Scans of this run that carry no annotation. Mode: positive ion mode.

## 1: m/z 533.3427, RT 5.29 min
peak_mz	relative abundance
126.0259	100
480.2924	73
462.2813	38
159.1217	15
337.2626	13
105.0732	11
95.0886	10
498.3027	10
161.1372	9
319.2523	9
147.1212	9
81.0725	9
107.0889	9
119.0894	9
93.0728	8
355.2727	7
85.0675	7
121.1051	6
133.1052	6
145.1053	6
67.0564	6
108.0147	5
199.1544	5
157.1060	5
213.1700	5
173.1382	5
91.0571	5
208.0699	5
131.0896	4
143.0901	4
211.1550	4
109.1046	4
171.1216	4
79.0567	4
135.1208	4
149.1369	4

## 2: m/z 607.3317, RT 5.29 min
peak_mz	relative abundance
180.1075	100
303.1794	56
124.0795	24
138.0956	6
120.0847	6
482.2407	6
164.0758	5
96.0835	3
81.0726	3
287.1489	3
317.1580	2
136.1168	2
393.1548	2
121.0925	2
156.8630	2
564.4917	2
533.4743	2

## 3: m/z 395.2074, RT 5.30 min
peak_mz	relative abundance
271.1284	100
395.2084	88
272.1363	60
107.0525	38
226.1293	30
212.1125	28
124.0796	24
120.0845	20
198.0979	16
81.0726	12
105.0728	12
83.0881	11
99.0833	9
271.1549	8
95.0886	8
255.0738	8
121.1055	8
55.0563	8
278.2283	8
67.0564	7
119.0897	7
197.1419	7
254.1249	7
69.0721	7
196.1188	7
91.0570	7
364.8332	7
165.0238	6
211.1070	6
289.1648	6
277.2230	5

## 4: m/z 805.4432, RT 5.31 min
peak_mz	relative abundance
180.1077	100
303.1791	41
272.1372	39
343.1745	39
344.1839	13
668.3563	11
124.0796	11
468.2606	9
164.0754	8
136.0801	8
285.1682	7
515.6622	7
452.2123	6
138.0953	6
648.7211	6
242.1191	5
160.8083	5
511.4952	5
181.9811	5
63.9559	5
62.9203	4

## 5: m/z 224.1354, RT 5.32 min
peak_mz	relative abundance
224.1351	100
93.0728	63
165.0599	38
121.0686	19
79.0567	19
91.0571	14
58.0671	11
119.0529	8
60.0828	7
113.9674	5
105.0481	3
200.9793	3
155.9793	3
103.0573	3
141.9636	3
159.9742	3
95.0522	2
97.9719	2
53.0404	1
102.9510	1
119.0605	1
78.0265	1

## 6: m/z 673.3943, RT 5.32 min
peak_mz	relative abundance
126.0259	100
480.2918	47
462.2817	28
337.2628	11
147.1217	9
159.1222	8
108.0145	8
355.2729	8
105.0732	7
81.0724	7
161.1373	7
85.0673	7
93.0728	7
119.0894	7
498.3003	6
157.1070	5
95.0885	5
208.0703	5
67.0565	5
319.2499	4
141.0591	4
145.1058	4
107.0887	4
199.1537	4
185.1382	4
173.1381	3
213.1704	3
149.1372	3
91.0575	3
79.0566	3
121.1052	3
559.2008	3
429.4487	3
350.0140	3
131.0906	3
109.1048	3

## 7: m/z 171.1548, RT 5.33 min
peak_mz	relative abundance
72.0467	100
89.0737	90
171.1546	89
83.0880	33
55.0562	21
109.1046	16
111.0836	16
148.9813	11
125.0998	10
89.9427	9
93.0728	7
153.0949	6
69.0720	6
107.0884	6
81.0724	5
79.0564	4
96.9420	3
102.0837	3
158.9636	3
169.2161	3
88.9583	3

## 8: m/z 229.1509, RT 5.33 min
peak_mz	relative abundance
229.1506	100
147.1214	63
81.0724	40
165.1328	27
105.0732	23
119.0891	22
123.1207	19
91.0571	19
157.1064	17
175.1176	16
121.1048	14
133.1052	10
109.0682	9
67.0564	9
79.0566	9
69.0721	8
97.0680	8
107.0888	8
93.0731	7
109.1046	7
95.0886	7
55.0562	6
193.1278	6
55.0199	6
83.0882	6
85.0675	6
123.0846	5
211.1387	5
183.1433	4
136.0875	4
129.0743	4
113.0633	4
95.0525	4
215.2213	3
215.1497	3
54.0822	3

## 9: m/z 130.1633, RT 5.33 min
peak_mz	relative abundance
130.1632	100
88.1148	48
87.0068	16
74.0259	11
74.0987	11
57.0719	9
78.0012	5
84.0834	5
113.9672	3
113.1244	2
84.0470	2
82.0944	2

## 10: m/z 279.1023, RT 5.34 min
peak_mz	relative abundance
279.1019	100
149.0280	53
219.0637	47
201.0526	33
173.0572	5
57.0718	3
182.7800	2
74.9339	2
143.0434	2
59.0511	2
135.1633	2
52.8998	2

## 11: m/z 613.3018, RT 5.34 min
peak_mz	relative abundance
462.2813	100
126.0259	77
480.2927	58
498.3036	45
337.2626	36
209.1392	23
319.2520	20
516.3152	19
227.1499	15
199.1547	14
208.0702	13
107.0890	12
185.1381	12
157.1062	12
159.1219	12
105.0732	11
171.1224	10
81.0724	10
145.1057	10
95.0885	10
213.1704	10
119.0894	9
227.1856	9
131.0896	9
133.1055	8
147.1214	8
183.1224	8
93.0727	7
211.1547	7
109.1046	6
143.0902	6
161.1373	6
533.3438	6
169.1066	6
55.0562	6
108.0149	5

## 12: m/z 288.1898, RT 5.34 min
peak_mz	relative abundance
97.0678	100
111.0838	96
99.0470	81
113.0632	79
123.0844	68
153.0957	51
93.0727	51
95.0522	47
67.0563	44
246.0548	42
59.0513	39
95.0887	37
101.0631	34
71.0516	34
55.0562	33
81.0724	31
109.0682	30
83.0879	28
107.0890	27
170.1193	25
65.0408	24
69.0723	23
57.0356	21

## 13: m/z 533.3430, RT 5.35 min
peak_mz	relative abundance
126.0259	100
480.2924	78
462.2813	52
159.1216	18
337.2626	16
93.0728	12
161.1369	11
107.0890	11
147.1218	10
95.0885	10
81.0722	10
119.0891	10
105.0734	9
133.1055	9
355.2732	9
145.1059	9
199.1545	8
319.2518	8
498.3017	7
131.0897	7
79.0567	7
213.1708	7
108.0147	7
208.0699	7
121.1049	6
67.0565	6
185.1384	6
157.1062	6
173.1379	5
171.1217	5
109.1045	5
135.1210	5
91.0571	5
143.0901	5
209.1393	5
177.1336	4

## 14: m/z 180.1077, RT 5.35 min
peak_mz	relative abundance
180.1077	100
120.0846	27
121.0924	26
162.0959	9
156.1066	8
83.8671	7

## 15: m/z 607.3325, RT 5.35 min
peak_mz	relative abundance
180.1076	100
303.1797	47
124.0797	17
164.0758	16
482.2443	12
136.0800	7
138.0956	6
182.0869	6
120.0844	5
287.1483	5
96.0838	3
315.1444	3
122.0640	2

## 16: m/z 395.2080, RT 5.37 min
peak_mz	relative abundance
395.2084	100
271.1287	100
107.0525	95
272.1362	69
226.1295	38
212.1136	31
165.0238	20
198.0974	19
259.0688	18
124.0797	16
255.0728	16
81.0723	15
120.0845	14
183.0347	11
69.0720	10
107.0888	10
243.0731	10
67.0564	10
313.1947	9
93.0725	8
79.0567	8
324.0360	8
377.1135	8
95.0888	7
105.0732	7
200.8806	7
208.1650	7
106.9864	7
96.0841	6
83.0881	6
55.0564	6
121.1049	6
211.1050	6

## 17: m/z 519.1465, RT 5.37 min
peak_mz	relative abundance
107.0525	100
519.1445	57
125.0274	50
97.0314	28
413.1003	26
165.0233	22
123.0481	16
153.0227	14
91.0569	13
81.0723	13
167.0398	12
501.3372	11
123.0851	11
105.0734	10
113.0270	10
133.1049	10
213.0977	10
271.0673	10
289.0428	10
107.0889	10
67.0564	10
93.0727	9
183.0354	9
55.0562	9
483.3264	9
425.0977	9
283.0686	9
109.0685	9
243.0740	8
139.0432	8
181.8794	8
177.0243	8
143.0902	8
79.0569	7
119.0533	7
395.1251	7

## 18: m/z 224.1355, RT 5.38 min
peak_mz	relative abundance
224.1351	100
93.0728	67
165.0598	42
121.0686	24
91.0572	22
79.0567	20
58.0672	14
60.0829	11
113.9674	8
119.0530	6
95.0521	6
105.0478	4
159.9742	4
103.0572	4
155.9796	3
77.0409	3
97.9715	2
200.9786	2
53.0406	2
156.9879	2
56.9443	2
141.9636	2
163.0925	2

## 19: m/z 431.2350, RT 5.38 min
peak_mz	relative abundance
151.0801	100
126.0259	25
414.2064	21
191.1124	18
289.1888	11
81.0724	10
95.0886	9
123.0844	9
271.1770	9
69.0720	7
88.0784	5
145.1059	5
177.0971	5
67.0564	5
276.1339	5
93.0728	5
105.0733	5
396.1959	4
97.0680	4
107.0893	4
162.1181	4
109.1046	4
121.1049	4
123.1210	4
107.0524	3
426.0273	3
83.0519	3
131.0894	3
183.1245	3
135.0844	3
55.0562	3
318.7867	3
135.1214	3
79.0570	3
108.0149	3
113.0628	3

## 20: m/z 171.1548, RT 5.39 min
peak_mz	relative abundance
72.0466	100
171.1545	98
89.0737	90
83.0881	28
55.0561	26
148.9819	13
111.0840	9
113.0631	8
89.9431	7
130.9703	7
109.1046	6
125.1001	5
93.0727	4
69.0722	4
107.0885	4
81.0723	4
100.1151	3
145.8676	3
145.0549	3
82.1163	3

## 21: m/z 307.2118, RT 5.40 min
peak_mz	relative abundance
182.1233	100
122.1003	80
307.2110	21
247.1881	18
164.1122	17
83.0881	13
55.0562	9
126.0953	8
289.2004	4
108.0841	3
136.1167	2
105.0732	2
119.0892	2
55.0198	2

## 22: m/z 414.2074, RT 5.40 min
peak_mz	relative abundance
151.0801	100
126.0259	32
191.1126	16
289.1881	10
123.0843	10
95.0885	9
271.1775	8
264.1348	6
276.1334	5
81.0723	4
69.0722	4
414.2078	3
177.0966	3
123.1208	3
288.1313	3
67.0564	3
111.1202	2
55.0562	2
203.1132	2
289.1353	2

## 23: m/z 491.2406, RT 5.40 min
peak_mz	relative abundance
88.0420	100
491.2400	25
402.1900	22
67.0564	10
91.0570	10
95.0885	9
93.0727	8
119.0892	8
105.0732	8
120.0151	7
81.0722	7
70.0310	6
79.0565	6
133.1051	6
55.0562	6
107.0887	6
131.0895	5
189.1699	5
69.0720	5
107.0522	4
154.0031	4
121.1048	4
97.0677	4
122.0308	3
74.0082	3
85.0133	3
95.0520	3
143.0894	3
161.1375	2
129.0749	2

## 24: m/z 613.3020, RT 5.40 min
peak_mz	relative abundance
462.2814	100
126.0259	64
480.2922	54
498.3036	47
337.2626	32
209.1391	24
319.2517	21
516.3144	20
227.1503	17
159.1220	13
199.1544	12
208.0702	12
157.1060	12
107.0890	11
145.1058	10
213.1703	10
105.0732	10
227.1852	9
93.0727	9
171.1226	9
133.1055	8
119.0893	8
81.0723	8
185.1384	8
131.0897	7
95.0885	7
183.1221	7
147.1217	7
109.1048	6
143.0903	6
211.1548	6
169.1071	5
67.0563	5
241.2027	5
197.1394	5
121.1050	5

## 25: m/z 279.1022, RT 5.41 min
peak_mz	relative abundance
279.1019	100
149.0281	52
219.0637	44
201.0527	34
173.0571	7
121.0321	3
171.0401	2
239.0903	2
81.0724	2
93.0722	2
67.0561	1

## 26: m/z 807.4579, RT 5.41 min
peak_mz	relative abundance
180.1076	100
344.1831	54
343.1751	31
593.3522	30
303.1797	23
285.1682	20
595.3669	10
807.4615	7
138.0955	7
124.0796	6
701.4098	6
271.1529	6
345.1906	6
164.0754	5
181.1115	5
211.1299	5
166.0917	5
225.1447	5
284.1368	4
83.0880	4
470.2779	4
305.1955	4
468.2639	4
121.0925	4
212.1373	4
692.9185	3
327.1134	3
162.0114	3
120.0848	3
65.9481	3
80.8793	3

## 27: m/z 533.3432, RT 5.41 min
peak_mz	relative abundance
126.0259	100
480.2924	70
462.2815	46
159.1220	19
337.2621	18
161.1377	11
107.0887	11
147.1212	11
108.0148	10
498.3036	10
95.0884	10
105.0732	10
93.0727	9
81.0723	9
119.0892	9
199.1539	8
145.1057	8
157.1062	8
131.0900	8
133.1055	7
67.0564	7
121.1046	7
109.1048	7
208.0698	7
149.1373	6
173.1379	6
117.0734	6
143.0894	6
91.0570	5
480.2259	5
227.1496	5
175.1172	5
355.2726	5
185.1381	5
319.2497	5
187.1542	5

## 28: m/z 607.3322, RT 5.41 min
peak_mz	relative abundance
180.1075	100
303.1794	43
124.0795	19
482.2440	14
164.0755	11
138.0956	6
182.0863	5
136.0801	4
287.1471	4
120.0845	3
122.0636	3
121.0921	2
347.1689	2

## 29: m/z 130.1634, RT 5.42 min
peak_mz	relative abundance
130.1632	100
88.1148	48
87.0068	14
74.0260	12
74.0987	9
57.0719	8
78.0011	4
84.0835	4
85.0676	3
113.9671	2

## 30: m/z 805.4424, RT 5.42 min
peak_mz	relative abundance
343.1755	100
180.1076	73
591.3341	40
303.1800	30
164.0756	20
136.0800	12
272.1362	12
124.0795	11
344.1831	11
409.2252	10
468.2638	10
285.1691	7
225.1461	6
284.1358	5
805.4344	5
668.3483	5
466.2464	5
120.0845	4
593.3492	4
271.1530	3
283.1516	3
615.7268	3
162.8685	3
269.1434	3
107.0517	2

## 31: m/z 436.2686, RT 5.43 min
peak_mz	relative abundance
125.1001	100
401.2270	75
97.1042	72
189.1178	71
55.0562	67
185.1230	62
383.2573	59
107.0887	55
81.0725	54
195.1445	49
121.1050	47
67.0564	44
213.1550	43
355.2221	41
93.0729	41
83.0881	37
213.1194	36
79.0567	34
97.0682	31
149.1009	29
83.0517	26
131.0896	25
71.0513	21
167.1121	20
135.1208	20
95.0885	19
171.1063	19
91.0570	18
109.1045	18
383.2155	16
69.0357	15
177.1331	15
55.0197	15
117.0734	15
133.1050	13
69.0720	12

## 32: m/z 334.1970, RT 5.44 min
peak_mz	relative abundance
97.0679	100
113.0632	45
101.0628	40
69.0722	38
95.0883	26
57.0355	25
99.0472	24
109.0682	23
59.0512	20
55.0562	19
111.0475	19
79.0567	18
115.0789	18
111.0841	17
123.0844	17
149.0639	17
67.0565	16
81.0725	16
131.0743	15
169.0913	13
171.1068	12
85.0674	12
93.0727	11
73.0672	10
71.0517	10
125.0643	10
121.1052	9
334.1975	8
85.0311	8
127.0791	8
107.0888	7
95.0522	7
167.0755	6
91.0572	6
121.0681	6
122.1347	6

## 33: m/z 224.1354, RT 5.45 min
peak_mz	relative abundance
224.1350	100
93.0728	76
165.0598	41
121.0686	25
79.0567	21
91.0570	17
58.0672	12
113.9674	10
119.0530	9
159.9745	8
60.0829	8
141.9634	6
95.0522	4
155.9800	4
105.0479	3
200.9784	3
56.9442	3
103.0570	2
77.0408	2
99.9387	2
201.1526	2
213.7738	2
53.0405	2

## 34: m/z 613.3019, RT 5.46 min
peak_mz	relative abundance
462.2816	100
126.0260	84
480.2928	63
498.3039	45
337.2628	36
209.1389	25
319.2519	23
516.3141	20
227.1503	19
208.0701	18
199.1544	15
159.1217	15
107.0889	13
185.1378	13
213.1709	12
145.1058	12
157.1064	12
119.0893	12
95.0885	11
81.0724	11
105.0732	10
133.1052	9
131.0897	9
227.1860	9
183.1230	9
171.1225	9
93.0731	8
147.1214	7
143.0901	7
109.1049	7
79.0566	7
211.1536	7
225.1715	6
121.1051	6
173.1379	6
197.1386	6

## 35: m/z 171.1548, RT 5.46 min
peak_mz	relative abundance
72.0466	100
171.1545	93
89.0737	88
83.0881	34
55.0562	22
148.9819	9
89.9427	8
125.1000	8
111.0842	6
113.0628	5
107.0889	4
100.1151	4
93.0729	4
130.9713	4
57.0354	4
69.0723	3
71.9317	3
85.0266	3

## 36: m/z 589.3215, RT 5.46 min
peak_mz	relative abundance
346.2015	100
589.3178	98
464.2319	77
333.1928	47
348.2175	37
465.2397	33
406.2248	20
299.1474	14
392.2078	10
466.2486	9
301.1628	9
137.0649	8
318.1702	8
332.1857	7
211.1286	7
405.2176	7
345.1948	6
380.3690	6
105.8998	6
83.9438	5

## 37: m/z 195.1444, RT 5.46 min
peak_mz	relative abundance
137.1004	100
121.1051	74
89.0625	40
195.1442	38
177.1327	24
149.1370	22
109.1045	21
93.0727	20
111.0839	19
85.0675	16
81.0725	16
67.0563	16
107.0887	15
135.1209	13
119.0892	13
69.0722	11
79.0566	10
138.0708	10
95.0882	9
153.0954	8
83.0882	7

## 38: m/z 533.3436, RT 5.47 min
peak_mz	relative abundance
126.0259	100
480.2923	92
462.2817	75
337.2626	24
159.1218	17
209.1393	16
498.3044	15
95.0885	13
107.0890	12
105.0732	12
133.1051	12
319.2523	12
157.1059	12
93.0727	11
208.0701	11
199.1545	11
161.1374	11
81.0723	11
119.0892	10
227.1502	8
213.1706	8
109.1045	8
145.1057	8
171.1219	8
55.0562	8
173.1380	7
143.0901	7
225.1703	7
121.1050	7
131.0898	6
147.1212	6
79.0567	6
183.1225	6
227.1869	6
197.1394	5
355.2737	5

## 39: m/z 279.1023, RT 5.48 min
peak_mz	relative abundance
279.1020	100
149.0280	54
219.0640	34
201.0526	28
173.0572	6
57.0718	3
121.0320	2
69.0358	2

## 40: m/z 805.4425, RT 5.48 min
peak_mz	relative abundance
343.1755	100
180.1077	79
303.1800	34
591.3354	32
164.0754	18
344.1832	12
272.1373	10
136.0800	10
124.0796	10
593.3519	9
284.1371	8
409.2259	6
468.2620	5
805.4402	5
225.1450	5
211.1294	4
138.0961	4
699.4044	4
271.1527	4
409.9865	4
710.8953	3
653.5744	3
120.0847	3
252.7795	3
162.0963	3
60.0775	3

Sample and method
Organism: Mus musculus
MS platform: Q Exactive
Dataset: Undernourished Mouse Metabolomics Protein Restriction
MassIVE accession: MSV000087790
